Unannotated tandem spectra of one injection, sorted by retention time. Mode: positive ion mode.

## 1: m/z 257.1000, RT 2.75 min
240.1345 23
239.2130 100
238.2434 22
225.1134 41
221.2018 24
197.0200 19
195.0337 21
183.2280 25
169.1030 19
157.1184 22

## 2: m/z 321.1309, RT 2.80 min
303.2212 100
302.3391 29
289.2027 16
277.1172 34
261.0574 30
238.9085 12
227.0902 13
201.1034 13
195.1575 29
187.1350 29

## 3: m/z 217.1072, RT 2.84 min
199.0619 100
173.0682 95
155.0459 95
129.0312 10
111.0021 7

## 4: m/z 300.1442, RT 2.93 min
283.1292 100
282.1538 27
271.1794 5
241.2271 12
215.0658 5
170.1707 5

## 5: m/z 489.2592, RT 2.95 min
472.3415 75
471.4431 100
470.5392 53
431.0983 58
428.9720 44
406.9065 30
373.0392 31
360.1168 31
328.2790 30
327.1606 46

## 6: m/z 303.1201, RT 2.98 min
303.1202 100
244.1625 1
243.1591 3
220.9710 1

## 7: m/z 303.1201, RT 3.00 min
303.1218 13
286.1905 7
285.2976 22
284.1862 6
257.1196 9
244.2044 15
243.1245 100
220.9979 12
141.1045 7
85.1122 18

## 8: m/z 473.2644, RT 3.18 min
456.2427 45
455.2751 95
454.5439 40
441.1594 30
437.2624 28
429.0530 38
415.0165 100
412.9024 32
399.0300 28
388.0591 37

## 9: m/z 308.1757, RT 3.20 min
291.1615 24
290.2579 59
289.1948 14
276.2516 19
248.1852 14
218.2157 71
176.0931 100
171.1332 54
129.1065 59
102.1358 21

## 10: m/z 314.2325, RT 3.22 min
297.1238 7
296.1916 12
255.1462 100
153.1666 8
85.0372 27

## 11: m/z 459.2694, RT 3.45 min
442.4712 26
441.3055 100
440.3263 20
427.0808 74
415.2601 63
413.0728 23
403.3211 19
399.1145 38
301.0937 24
135.0405 24

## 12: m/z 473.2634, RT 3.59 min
455.5131 39
440.3238 11
429.2660 12
415.3023 100
412.3688 13
397.1910 11
327.1333 13
200.1019 17
150.0312 12
134.1034 11

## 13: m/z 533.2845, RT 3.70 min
516.1410 5
515.4108 7
514.5927 8
501.3000 32
475.0521 14
473.9937 6
473.0765 100
470.3327 4
469.2374 31
256.9551 4

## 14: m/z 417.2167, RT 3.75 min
296.1364 16
295.1109 9
278.0775 6
133.0012 4
127.0248 8
120.0552 59
119.0539 100

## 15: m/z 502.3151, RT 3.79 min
493.8041 5
485.3086 22
484.1312 10
457.0727 5
443.0995 7
425.2515 6
415.2249 100
368.3018 6
280.2241 7
264.2215 6

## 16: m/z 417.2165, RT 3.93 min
121.0922 8
120.0886 56
119.0853 100

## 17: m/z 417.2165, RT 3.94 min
296.0751 16
295.0854 11
278.1337 5
133.0231 5
127.0126 8
120.0390 62
119.0556 100

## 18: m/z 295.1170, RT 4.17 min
277.0858 85
247.0891 5
229.1198 6
151.0476 22
145.0419 9
133.0125 100
126.9659 13
96.9872 16

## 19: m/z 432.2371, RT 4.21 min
415.1779 100
414.4433 17
396.3089 21

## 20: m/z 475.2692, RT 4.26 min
457.3536 32
417.2954 21
416.2963 70
415.3291 100
401.2331 15
399.3635 12
359.1322 22
341.1448 13
303.2028 26
195.0360 17

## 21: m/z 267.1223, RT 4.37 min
249.0838 74
200.9887 19
177.1151 12
161.1275 33
159.0420 45
149.0177 29
107.0210 100
101.0814 78
83.0455 79
71.0186 25

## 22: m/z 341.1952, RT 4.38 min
285.2794 52
255.8432 34
254.9401 40
204.9403 38
176.9225 33
164.9203 100
152.9810 38
128.9541 51
119.9113 36
95.0850 52

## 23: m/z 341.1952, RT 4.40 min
323.1454 100
309.1760 11
305.1213 9
299.3058 21
285.0808 80
282.8615 16
281.2179 35
265.0164 12
252.9937 10
229.0963 13

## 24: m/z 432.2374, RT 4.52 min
415.8179 5
415.2108 81
414.3171 85
396.3643 100
395.4246 10
387.2239 14
378.2883 7
322.9677 13
320.9580 8
318.8626 5

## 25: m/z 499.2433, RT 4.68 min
482.4447 39
481.5346 56
480.7976 31
467.4311 43
463.2714 38
441.0467 60
439.0497 48
409.3951 41
377.4009 100
365.3322 30

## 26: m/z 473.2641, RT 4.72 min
456.3297 16
455.3177 100
454.6581 21
437.3589 34
429.0897 17
415.0241 66
413.0302 22
387.0570 16
357.2304 30
329.2063 27

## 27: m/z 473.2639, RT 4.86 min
473.2624 28
456.2203 30
455.3263 100
437.4109 31
426.9523 27
417.2848 34
415.1986 63
414.4465 28
413.2755 52
339.1305 28

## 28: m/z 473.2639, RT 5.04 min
456.2621 22
455.3584 100
441.3570 18
440.3757 18
436.6688 23
430.9889 24
415.0221 75
413.3066 30
371.0708 19
353.4034 26

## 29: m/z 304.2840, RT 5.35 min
287.1705 19
286.2572 26
256.2124 22
122.0373 100
118.0578 6

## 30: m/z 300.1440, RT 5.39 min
283.2247 77
282.2662 100
272.2368 31
268.2131 11
265.1929 8
242.1802 10
240.1007 25
200.8409 9
199.0846 11
193.0640 23

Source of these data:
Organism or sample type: Homo sapiens
Method: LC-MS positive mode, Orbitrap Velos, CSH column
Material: plasma
Extract: modified Folch chloroform/methanol
Study: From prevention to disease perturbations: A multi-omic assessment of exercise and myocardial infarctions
